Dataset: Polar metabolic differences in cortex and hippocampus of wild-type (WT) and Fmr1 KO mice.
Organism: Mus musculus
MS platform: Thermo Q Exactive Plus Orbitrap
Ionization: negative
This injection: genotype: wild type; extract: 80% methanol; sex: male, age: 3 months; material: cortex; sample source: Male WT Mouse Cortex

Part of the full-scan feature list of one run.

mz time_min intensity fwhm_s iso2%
146.081 7.22 6.7e4 23 -
141.016 7.22 5.5e4 17 -
244.130 7.22 5.0e4 15 -
160.097 7.22 4.8e4 19 -
130.050 7.22 4.0e4 23 -
171.077 7.22 3.7e4 11 -
378.105 7.22 7.4e4 20 -
144.102 7.24 7.2e4 19 -
262.130 7.24 4.0e4 11 -
246.109 7.24 3.8e4 22 -
241.094 7.24 3.4e4 20 -
132.066 7.24 3.4e4 22 -
384.118 7.25 7.9e4 13 -
121.028 7.27 2.9e5 19 -
222.098 7.27 2.0e5 23 -
121.040 7.27 1.5e5 29 -
132.029 7.27 7.2e4 19 -
167.012 7.27 6.1e4 16 -
225.038 7.27 4.8e4 13 -
201.076 7.27 4.1e4 69 -
135.022 7.27 3.8e4 10 -
195.074 7.27 3.4e4 16 -
240.051 7.27 9.5e4 19 -
134.046 7.29 1.6e5 17 -
90.008 7.29 1.3e5 106 -
356.120 7.29 4.2e4 11 -
135.044 7.29 4.1e4 89 -
155.107 7.29 3.9e4 84 -
193.071 7.29 3.4e4 17 -
245.114 7.32 1.1e5 34 -
198.954 7.32 6.8e4 119 -
135.033 7.32 6.5e4 12 -
95.979 7.34 1.5e5 170 -
135.023 7.34 7.8e4 10 -
99.007 7.36 1.4e5 10 -
238.007 7.36 9.3e4 16 -
229.071 7.36 9.1e4 23 -
164.038 7.36 8.0e4 17 -
89.020 7.36 4.5e4 14 -
305.081 7.37 6.8e4 15 -
117.018 7.39 2.7e5 20 -
75.007 7.39 2.6e5 13 -
78.958 7.39 1.9e5 6 -
437.026 7.39 1.2e5 20 -
144.029 7.39 3.7e4 19 -
96.984 7.39 3.1e4 22 -
134.046 7.41 2.0e5 22 -
279.053 7.41 1.1e5 13 -
74.992 7.41 7.2e4 90 -
335.043 7.41 3.3e4 15 -
122.032 7.41 3.0e4 75 -
239.003 7.42 2.7e5 16 6
574.086 7.42 1.4e5 22 -
316.981 7.44 1.5e5 14 7
334.992 7.44 9.7e4 14 -
616.046 7.44 5.6e4 13 -
315.985 7.44 3.9e4 18 -
160.061 7.44 3.8e4 20 -
243.062 7.44 5.5e4 16 -
90.970 7.46 1.1e5 33 -
394.958 7.46 3.7e4 12 -
136.032 7.48 3.2e5 9 -
594.064 7.48 2.3e5 16 -
285.537 7.48 1.3e5 20 -
323.079 7.48 1.2e5 14 -
113.023 7.48 4.0e4 30 -
361.007 7.48 3.5e4 19 -
322.083 7.48 3.0e4 14 -
87.007 7.51 2.2e5 6 -
267.025 7.51 1.0e5 14 -
289.007 7.51 3.6e4 13 -
133.013 7.51 3.4e4 17 -
194.905 7.51 3.2e4 25 -
126.055 7.51 3.1e4 9 -
152.995 7.53 2.0e5 13 -
137.986 7.53 1.4e5 17 -
71.012 7.53 1.2e5 7 -
413.071 7.53 4.9e4 10 -
437.070 7.53 4.0e4 13 -
794.071 7.53 3.5e4 7 -
91.021 7.56 9.6e4 29 -
161.008 7.56 7.9e4 35 -
149.045 7.56 7.7e4 17 -
435.055 7.56 6.0e4 12 -
122.966 7.56 3.9e4 43 -
496.986 7.56 3.3e4 12 -
154.017 7.58 6.2e4 9 -
467.034 7.58 3.3e4 10 -
305.045 7.59 9.0e4 28 -
239.115 7.61 3.1e5 13 -
189.003 7.61 2.7e5 30 -
143.107 7.61 2.6e5 46 -
307.067 7.61 1.8e5 14 -
276.979 7.61 1.7e5 15 -
391.029 7.61 9.6e4 13 -
265.148 7.61 9.4e4 21 -
258.968 7.61 6.5e4 13 -
372.971 7.61 5.1e4 26 -
91.029 7.61 3.8e4 7 -
389.013 7.61 3.7e4 17 -
289.141 7.61 3.3e4 16 -
420.992 7.61 3.1e4 9 -
128.034 7.63 2.1e5 20 -
253.093 7.63 1.4e5 15 -
376.136 7.63 1.1e5 16 -
354.956 7.63 8.3e4 13 -
299.038 7.63 7.5e4 18 -
373.018 7.63 6.4e4 14 -
189.076 7.63 5.7e4 30 -
399.010 7.63 4.5e4 11 -
217.071 7.63 4.2e4 19 -
188.956 7.63 3.8e4 13 -
74.989 7.63 3.2e4 55 -
252.066 7.63 1.6e5 22 -
348.087 7.65 2.8e5 24 -
85.028 7.65 2.0e5 32 -
320.092 7.65 9.8e4 16 -
110.975 7.65 6.4e4 23 -
174.946 7.65 4.5e4 13 -
324.099 7.65 3.7e4 10 -
240.118 7.65 3.6e4 12 -
211.039 7.68 1.0e5 23 -
788.091 7.68 3.9e4 12 -
358.126 7.68 3.5e4 21 -
175.115 7.68 3.5e4 27 -
232.094 7.68 3.3e4 25 -
168.049 7.68 3.1e4 13 -
327.087 7.68 6.3e4 15 -
554.150 7.68 5.0e4 14 -
123.044 7.70 2.2e5 307 -
325.095 7.70 1.0e5 16 -
363.023 7.70 9.7e4 13 -
400.080 7.70 4.6e4 14 -
179.055 7.73 3.1e5 20 -
686.101 7.73 1.4e5 14 -
508.108 7.73 9.9e4 12 -
321.049 7.73 6.6e4 19 -
203.053 7.73 6.3e4 12 -
263.041 7.73 4.0e4 13 -
289.070 7.73 3.4e4 10 -
330.081 7.73 4.1e4 12 -
369.121 7.73 3.4e4 16 -
132.056 7.75 1.4e5 7 -
109.040 7.75 1.4e5 12 -
208.934 7.75 1.4e5 14 -
257.819 7.75 1.0e5 9 -
83.024 7.75 9.7e4 10 -
148.051 7.75 6.3e4 6 -
91.029 7.75 6.0e4 6 -
118.040 7.75 4.7e4 6 -
105.045 7.75 4.7e4 6 -
130.040 7.75 4.2e4 6 -
286.912 7.75 3.2e4 9 -
255.822 7.76 9.3e4 9 -
80.915 7.78 1.1e5 6 -
210.931 7.78 6.5e4 13 -
120.056 7.78 5.6e4 6 -
192.988 7.78 5.3e4 13 -
349.091 7.78 4.6e4 23 -
134.035 7.78 4.4e4 7 -
264.055 7.78 4.4e4 10 -
170.832 7.78 4.3e4 17 -
362.083 7.78 3.9e4 20 -
259.816 7.78 3.3e4 10 -
157.051 7.78 3.2e4 7 -
217.083 7.78 3.1e4 20 -
371.137 7.78 1.0e5 13 -
107.035 7.80 1.4e5 9 -
381.085 7.80 1.1e5 16 -
285.046 7.80 9.2e4 14 -
328.061 7.80 4.9e4 13 -
399.095 7.80 4.4e4 13 -
421.029 7.80 3.9e4 12 -
364.119 7.80 3.8e4 18 -
315.023 7.80 3.7e4 24 -
228.965 7.80 3.4e4 9 -
126.091 7.80 3.1e4 10 -
396.095 7.80 4.2e4 14 -
83.012 7.82 1.4e5 25 -
326.065 7.82 1.2e5 11 -
230.067 7.82 1.2e5 19 -
73.792 7.82 1.2e5 19 -
166.043 7.82 6.5e4 13 -
171.077 7.82 6.0e4 11 -
161.056 7.82 3.6e4 16 -
186.114 7.82 3.4e4 9 -
370.140 7.82 3.4e4 14 -
126.055 7.82 3.4e4 6 -
94.029 7.82 3.2e4 27 -
366.057 7.83 1.0e5 9 -
355.105 7.83 7.0e4 12 -
368.054 7.83 3.6e4 9 -
529.063 7.83 3.4e4 19 -
78.958 7.85 3.2e5 6 -
498.164 7.85 2.8e5 11 6
500.127 7.85 1.3e5 14 -
229.000 7.85 1.2e5 19 -
498.111 7.85 8.1e4 13 -
92.927 7.85 7.9e4 11 -
420.082 7.85 7.6e4 10 -
490.050 7.85 4.8e4 14 -
259.094 7.85 4.5e4 16 -
372.012 7.85 4.4e4 9 -
921.222 7.85 3.8e4 10 -
623.161 7.85 3.0e4 7 -
565.202 7.85 1.5e5 11 -
497.168 7.85 8.3e4 13 -
246.057 7.85 4.8e4 19 -
667.126 7.85 4.0e4 20 -
370.014 7.85 3.8e4 11 -
71.012 7.87 2.6e5 32 -
429.142 7.87 1.3e5 13 -
119.034 7.87 1.2e5 17 -
209.030 7.87 7.7e4 36 -
226.987 7.87 6.3e4 14 -
248.071 7.87 6.1e4 13 -
215.056 7.87 5.2e4 29 -
168.835 7.87 4.7e4 12 -
89.020 7.87 4.3e4 10 -
89.021 7.87 3.3e4 6 -
190.050 7.87 3.1e4 6 -
247.040 7.87 3.1e4 10 -
245.078 7.88 8.8e4 16 -
80.915 7.89 2.8e5 23 -
390.023 7.89 1.8e5 10 -
132.867 7.89 1.6e5 33 -
625.191 7.89 1.1e5 11 -
412.072 7.89 9.3e4 10 -
220.082 7.89 7.4e4 11 -
98.060 7.89 6.8e4 14 -
94.924 7.89 5.8e4 11 -
100.039 7.89 4.0e4 19 -
228.009 7.90 2.9e5 30 -
170.045 7.92 3.1e5 13 -
78.918 7.92 2.7e5 16 -
288.120 7.92 1.7e5 16 -
388.025 7.92 1.7e5 10 -
332.057 7.92 1.1e5 21 -
157.036 7.92 1.0e5 19 -
334.095 7.92 3.9e4 8 -
624.194 7.92 3.2e4 9 -
428.146 7.92 3.1e4 14 -
556.169 7.92 1.5e5 10 -
308.117 7.92 7.4e4 11 -
261.055 7.92 7.4e4 14 -
501.130 7.92 3.3e4 12 -
661.119 7.92 3.0e4 9 -
112.987 7.94 2.9e5 34 -
117.018 7.94 2.6e5 56 -
187.060 7.94 1.9e5 16 -
74.023 7.94 1.5e5 14 -
134.894 7.94 1.4e5 23 -
319.004 7.94 1.3e5 13 -
192.022 7.94 7.5e4 27 -
227.008 7.94 6.3e4 14 -
439.090 7.94 5.5e4 14 -
241.072 7.94 5.5e4 16 -
344.075 7.94 4.3e4 9 -
467.056 7.94 3.6e4 30 -
253.131 7.95 2.3e5 14 -
555.173 7.95 4.7e4 10 -
346.097 7.95 3.5e4 3 -
201.801 7.97 2.3e5 19 -
281.081 7.97 1.6e5 13 -
193.815 7.97 1.1e5 7 -
321.002 7.97 1.1e5 11 -
487.148 7.97 1.0e5 11 -
158.846 7.97 8.6e4 6 -
93.016 7.97 5.7e4 17 -
234.696 7.97 5.6e4 9 -
230.997 7.97 5.1e4 17 -
245.007 7.97 4.5e4 18 -
136.862 7.97 4.4e4 26 -
252.935 7.97 3.9e4 10 -
227.067 7.97 3.9e4 13 -
267.074 7.97 3.8e4 7 -
179.841 7.97 3.7e4 11 -
146.017 7.97 3.5e4 11 -
375.153 7.97 3.3e4 10 -
293.076 7.97 1.3e5 16 -
486.152 7.97 3.4e4 10 -
637.152 7.97 3.3e4 7 -
254.698 7.99 2.1e5 21 -
239.077 7.99 1.5e5 24 -
125.000 7.99 9.3e4 23 -
256.050 7.99 7.6e4 27 -
226.984 7.99 7.5e4 14 -
950.223 7.99 5.9e4 11 -
220.147 7.99 3.4e4 17 -
538.084 7.99 1.5e5 10 -
536.068 7.99 1.3e5 9 -
586.141 7.99 1.0e5 11 -
245.087 7.99 3.7e4 18 -
344.092 7.99 3.5e4 28 -
557.144 7.99 3.2e4 13 -
356.059 7.99 3.0e4 14 -
226.048 8.01 3.0e5 23 -
96.968 8.01 2.9e5 11 -
152.995 8.01 2.1e5 21 -
502.011 8.01 5.2e4 24 -
145.086 8.01 4.8e4 18 -
206.163 8.01 4.2e4 16 -
126.055 8.01 3.9e4 6 -
443.122 8.01 3.4e4 7 -
137.035 8.01 3.3e4 6 -
404.015 8.02 2.0e5 16 -
576.031 8.02 1.3e5 12 -
450.030 8.02 5.0e4 23 -
386.035 8.02 3.9e4 21 -
368.037 8.04 1.7e5 17 -
428.110 8.04 1.1e5 11 -
698.080 8.04 1.0e5 11 -
167.011 8.04 7.0e4 18 -
715.102 8.04 5.1e4 18 -
175.115 8.04 5.0e4 6 -
117.055 8.04 3.7e4 6 -
578.028 8.04 3.4e4 17 -
917.982 8.04 3.1e4 7 -
254.933 8.04 3.1e4 10 -
143.107 8.06 2.7e5 24 -
172.009 8.06 2.3e5 17 -
211.001 8.06 2.1e5 24 -
131.034 8.06 1.6e5 24 -
188.056 8.06 8.5e4 10 -
255.032 8.06 6.6e4 4 -
110.999 8.06 6.2e4 13 -
406.011 8.06 5.4e4 19 -
73.568 8.06 5.1e4 10 -
230.019 8.06 4.6e4 16 -
300.085 8.06 3.9e4 9 -
220.178 8.06 3.7e4 9 -
346.266 8.07 8.7e4 7 -
549.175 8.07 3.7e4 16 -
78.917 8.08 1.5e5 10 -
159.065 8.08 1.2e5 50 -
120.056 8.08 9.5e4 4 -
198.025 8.08 9.0e4 23 -
171.066 8.08 8.4e4 14 -
98.966 8.08 7.6e4 20 -
227.015 8.08 7.4e4 19 -
362.102 8.08 6.3e4 27 -
168.042 8.08 6.1e4 17 -
919.206 8.08 5.0e4 7 -
93.044 8.08 3.5e4 6 -
334.324 8.08 3.2e4 10 -
346.097 8.09 8.6e4 11 -
317.112 8.09 4.8e4 16 -
168.035 8.11 1.8e5 11 -
346.084 8.11 1.7e5 22 -
86.514 8.11 1.4e5 26 -
188.020 8.11 1.2e5 11 -
345.991 8.11 1.1e5 6 -
345.851 8.11 8.3e4 7 -
554.212 8.11 7.3e4 11 -
229.000 8.11 6.8e4 10 -
213.016 8.11 6.3e4 18 -
346.115 8.11 5.6e4 7 -
239.067 8.11 5.2e4 10 -
242.086 8.11 3.7e4 4 -
346.021 8.11 1.1e5 21 -
324.058 8.11 3.5e4 9 -
644.269 8.11 3.4e4 11 -
556.209 8.11 3.2e4 13 -
134.864 8.13 1.0e5 30 -
297.108 8.13 9.0e4 9 -
130.055 8.13 8.7e4 7 -
865.299 8.13 6.0e4 14 -
346.002 8.13 5.8e4 13 -
185.117 8.13 5.4e4 177 -
188.100 8.13 4.8e4 7 -
211.986 8.13 3.9e4 14 -
690.317 8.14 4.8e4 10 -
232.102 8.14 3.3e4 18 -
477.126 8.16 3.0e5 14 -
131.058 8.16 1.9e5 16 -
284.089 8.16 9.3e4 21 -
130.065 8.16 8.4e4 13 -
609.198 8.16 7.7e4 16 -
185.154 8.16 7.2e4 178 -
186.019 8.16 6.2e4 16 -
559.248 8.16 6.1e4 7 -
93.016 8.16 5.3e4 6 -
189.087 8.16 4.8e4 7 -
130.068 8.16 4.1e4 6 -
190.017 8.16 3.8e4 11 -
241.079 8.16 3.1e4 10 -
152.043 8.18 2.6e5 17 -
794.176 8.18 2.3e5 17 -
89.036 8.18 1.9e5 17 -
406.022 8.18 1.5e5 24 -
170.041 8.18 7.5e4 14 -
649.304 8.18 7.0e4 10 -
414.171 8.18 5.9e4 10 -
192.990 8.18 5.7e4 10 -
96.019 8.18 4.0e4 9 -
213.143 8.18 3.7e4 7 -
542.059 8.18 1.2e5 27 -
345.843 8.18 7.2e4 12 -
478.129 8.18 5.4e4 12 -
284.117 8.18 5.3e4 10 -
